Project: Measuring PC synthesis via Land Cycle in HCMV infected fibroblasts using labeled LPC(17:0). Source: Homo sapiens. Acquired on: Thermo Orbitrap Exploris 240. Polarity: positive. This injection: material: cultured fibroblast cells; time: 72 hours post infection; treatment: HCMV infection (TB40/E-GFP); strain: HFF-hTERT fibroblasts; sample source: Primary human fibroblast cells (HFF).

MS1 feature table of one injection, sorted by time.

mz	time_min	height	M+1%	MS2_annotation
716.5591	7.99	1.9e6	40	C40H78NO7P [M+H]+
662.6079	7.99	1.4e6	41	C42H80NO4+
788.6161	8.00	4.2e8	49	PC 36:1, C44H86NO8P [M+H]+
833.6507	8.00	1.9e6	-	C47H91N2O6P [M+Na]+
774.6283	8.00	1.6e6	25
777.6192	8.00	9.8e5	31
810.5983	8.01	1.8e7	56	C44H86NNaO8P+
1576.2260	8.01	1.2e6	120
772.5853	8.02	7.2e6	48
811.1000	8.03	1.7e6	21
773.6535	8.03	1.0e6	-	C44H90N2O6P+
878.5853	8.04	1.9e6	45
794.5671	8.05	1.7e6	-	C43H82NNaO8P+
818.6459	8.07	9.6e5	43
796.6661	8.07	9.6e5	58
827.6350	8.07	9.5e5	-
814.6317	8.08	4.8e7	51
799.6685	8.08	7.9e6	48
754.5747	8.09	5.9e6	54
776.5573	8.09	2.2e6	42	C43H80NNaO7P+
584.5248	8.09	2.2e6	40	C35H66O5 [M+NH4]+
668.6189	8.09	1.6e6	63
589.4802	8.09	1.4e6	43
549.4877	8.10	1.0e6	36	C35H66O5 [M+H-H2O]+
817.6411	8.12	1.4e6	-
684.2029	8.13	2.4e6	64
826.6319	8.13	1.7e6	-	C47H89NO8P+
1158.7842	8.14	6.3e6	70
1136.8025	8.15	8.5e6	65
1162.8188	8.18	1.1e6	68
610.5405	8.19	1.2e6	-
781.5938	8.19	1.1e6	-
663.4535	8.20	1.2e8	46
764.5741	8.20	5.7e7	54
680.4801	8.20	2.9e7	47
750.5586	8.20	1.7e7	55
685.4354	8.20	7.9e6	48
722.5273	8.20	6.1e6	50
707.4909	8.20	2.5e6	39
607.3900	8.20	1.5e6	41
1347.8817	8.20	1.2e6	94
730.5745	8.21	7.9e6	49	C41H81NO7P+
1342.9265	8.21	7.9e6	87
736.5428	8.21	2.9e6	45
1427.0202	8.21	1.2e6	118
784.6660	8.23	5.0e6	47	HexCer 40:1;O2, C46H89NO8 [M+H]+
806.6480	8.23	3.9e6	50
753.5612	8.23	1.3e6	-
565.5666	8.24	1.6e7	42	C36H73N2O2+
666.6870	8.24	4.6e6	50
802.6320	8.24	4.3e6	51	C45H88NO8P [M+H]+
780.5907	8.24	2.2e6	-	C45H82NO7P [M+H]+
652.6715	8.24	2.0e6	47
864.6477	8.25	1.2e6	54	PC 42:5, C50H90NO8P [M+H]+
820.5827	8.26	1.3e6	49	C45H84NNaO8P+
787.6688	8.27	2.7e7	49
810.6820	8.27	1.8e7	51	HexCer 42:2;O2, C48H91NO8 [M+H]+
832.6635	8.27	1.3e7	52
798.6008	8.27	5.5e6	50	C45H85NO8P+
911.8023	8.27	3.5e6	64
792.6710	8.27	2.8e6	45
809.6505	8.31	2.4e6	44
835.6662	8.32	1.3e7	51
840.6476	8.32	5.7e6	52
748.6214	8.32	3.0e6	49
798.6367	8.32	2.2e6	51
756.5901	8.32	1.9e6	45	C43H83NO7P+
903.6536	8.32	1.1e6	56
829.6512	8.32	9.4e5	30
813.6843	8.33	1.2e8	52	C47H93N2O6P [M+H]+
828.6475	8.35	1.8e6	-
612.5925	8.35	9.4e5	42	C38H78NO4+
974.7500	8.36	4.9e6	60	Hex2Cer 42:1;O2, C54H103NO13 [M+H]+
996.7317	8.36	3.4e6	61
596.5976	8.39	1.5e7	40	C38H78NO3+
656.5826	8.39	2.0e6	38
774.6010	8.39	1.8e6	46
619.4907	8.40	4.0e6	42
614.5354	8.41	1.7e7	40	C36H68O6 [M+NH4]+
698.6294	8.41	1.4e7	48
425.3626	8.41	3.2e6	28	C26H49O4+
684.6139	8.41	2.8e6	46
774.6370	8.42	2.9e6	50	C44H88NO7P [M+H]+
453.3938	8.42	2.6e6	36	C28H53O4+
866.6633	8.42	1.7e6	66
642.5663	8.45	5.2e6	45	C38H76NO6+
726.6608	8.45	3.8e6	47
798.6819	8.45	1.1e6	46
820.6635	8.45	1.1e6	48
647.5223	8.45	1.0e6	53
586.5405	8.46	3.0e6	38	DG 32:0, C35H68O5 [M+NH4]+
313.2737	8.46	1.0e6	18	C19H37O3+
839.7009	8.47	2.0e6	58	SM 44:3;O2, C49H95N2O6P [M+H]+
602.5872	8.47	1.7e6	42	C40H76NO2+
800.6167	8.47	1.7e6	50	C45H87NO8P+
620.5978	8.47	1.1e6	44
551.5033	8.48	5.4e6	36	C35H67O4+
591.4959	8.48	3.5e6	37
670.6344	8.48	3.5e6	45
816.6480	8.51	5.3e6	48
662.6083	8.51	1.6e6	50	C42H80NO4+
758.2221	8.52	2.2e6	73
782.6061	8.55	1.2e6	55
801.6845	8.56	3.2e6	48
612.5564	8.57	4.0e6	43
617.5116	8.57	3.1e6	38
696.6503	8.57	3.0e6	48	C43H86NO5+
577.5191	8.57	1.6e6	43	C37H69O4+
827.7002	8.59	1.8e6	51
646.6135	8.60	4.3e6	48	C42H79NO3 [M+H]+
842.6634	8.60	4.1e6	54	C48H93NO8P+
628.6027	8.60	3.9e6	44
668.5958	8.60	1.8e6	47
747.7342	8.60	1.7e6	54
758.6061	8.66	1.2e6	47
812.6977	8.67	2.0e7	49	HexCer 42:1;O2, C48H93NO8 [M+H]+
834.6794	8.67	1.5e7	53
913.8178	8.67	3.3e6	59
794.6868	8.67	3.0e6	57	C48H93NO8 [M+H-H2O]+
638.5720	8.67	2.2e6	39	DG 36:2, C39H72O5 [M+NH4]+
722.6661	8.67	1.7e6	46
643.5275	8.67	9.4e5	43
616.6027	8.69	1.5e6	39	Cer 41:2;O2, C41H79NO3 [M+H-H2O]+
634.6134	8.69	1.2e6	44
520.5088	8.69	1.0e6	38	C34H66NO2+
593.5980	8.71	4.6e6	43	C38H77N2O2+
838.7137	8.71	2.3e6	50	HexCer 44:2;O2, C50H95NO8 [M+H]+
694.7186	8.71	1.3e6	50
860.6959	8.72	1.9e6	61
813.6843	8.74	1.4e6	50	SM 42:2;O2, C47H93N2O6P [M+H]+
868.6791	8.74	1.3e6	60	PC 42:3, C50H94NO8P [M+H]+
815.7001	8.79	2.6e7	54
837.6819	8.79	3.7e6	53
841.7160	8.83	3.5e6	53	SM 44:2;O2, C49H97N2O6P [M+H]+
604.6028	8.87	4.2e6	43	C40H78NO2+
622.6135	8.87	3.4e6	46	Cer 40:1;O2, C40H79NO3 [M+H]+
644.5953	8.87	1.7e6	40
723.7340	8.87	1.2e6	48
828.6479	8.87	1.0e6	51
642.5667	8.90	9.4e6	43
726.6608	8.90	6.9e6	47
647.5222	8.90	2.1e6	44
712.6453	8.90	1.3e6	46
453.3938	8.90	1.2e6	30	C28H53O4+
832.2407	8.91	1.2e6	80
648.6288	8.93	2.2e7	47	Cer 42:2;O2, C42H81NO3 [M+H]+
630.6182	8.93	2.0e7	47	C42H80NO2+
670.6121	8.93	7.6e6	44
749.7496	8.93	6.7e6	57
624.6289	8.93	6.2e6	46
775.7463	8.93	1.6e6	53
735.7338	8.93	1.5e6	53
674.6254	8.93	9.9e5	41
614.5717	8.95	8.1e6	42
341.3050	8.95	1.3e6	24
579.5345	8.96	1.5e7	40	C37H71O4+
619.5271	8.96	8.9e6	42
698.6657	8.96	8.2e6	47
684.6501	8.96	1.4e6	41
656.6187	8.96	9.5e5	47
640.5877	9.05	2.0e6	47	DG 36:1, C39H74O5 [M+NH4]+
645.5430	9.05	1.5e6	45
724.6817	9.05	1.4e6	50
844.6791	9.05	1.2e6	55
670.5977	9.06	3.4e6	46	C40H76O6 [M+NH4]+
754.6923	9.06	2.4e6	48	C46H92NO6+
650.6449	9.09	1.8e6	48
636.6291	9.10	9.7e5	46	Cer 41:1;O2, C41H81NO3 [M+H]+
870.6948	9.11	2.9e6	59
840.7290	9.11	1.2e6	46	HexCer 44:1;O2, C50H97NO8 [M+H]+
618.6184	9.11	1.2e6	42	C41H80NO2+
862.7109	9.11	1.1e6	52
650.6445	9.33	1.2e7	46	Cer 42:1;O2, C42H83NO3 [M+H]+
632.6339	9.33	1.0e7	47	C42H82NO2+
672.6265	9.33	5.6e6	45
751.7652	9.33	4.0e6	56
676.6605	9.37	1.8e6	47	Cer 44:2;O2, C44H85NO3 [M+H]+
658.6496	9.37	1.3e6	52	C44H84NO2+
754.6919	9.38	4.0e6	51
675.5534	9.38	1.2e6	40
670.5979	9.41	6.3e6	45	C40H76O6 [M+NH4]+
740.6763	9.41	1.0e6	49
642.6029	9.43	2.1e7	44
715.5462	9.43	9.7e5	45
607.5656	9.44	4.1e7	44	C39H75O4+
726.6968	9.44	2.0e7	51
647.5582	9.44	1.9e7	45
341.3050	9.44	4.7e6	22	C21H41O3+
1272.1278	9.44	4.3e6	90
712.6813	9.44	3.3e6	49
684.6500	9.44	2.2e6	53
663.5324	9.44	9.8e5	37
770.7042	9.44	9.8e5	43
872.7103	9.54	1.4e6	-
898.7260	9.58	2.3e6	-	C52H100NO8P [M+H]+
899.7294	9.62	1.3e6	-
698.6296	9.63	2.1e6	46	C42H80O6 [M+NH4]+
782.7236	9.63	1.4e6	52	C48H96NO6+
647.4590	9.67	1.5e6	52
698.6295	9.87	3.5e6	45
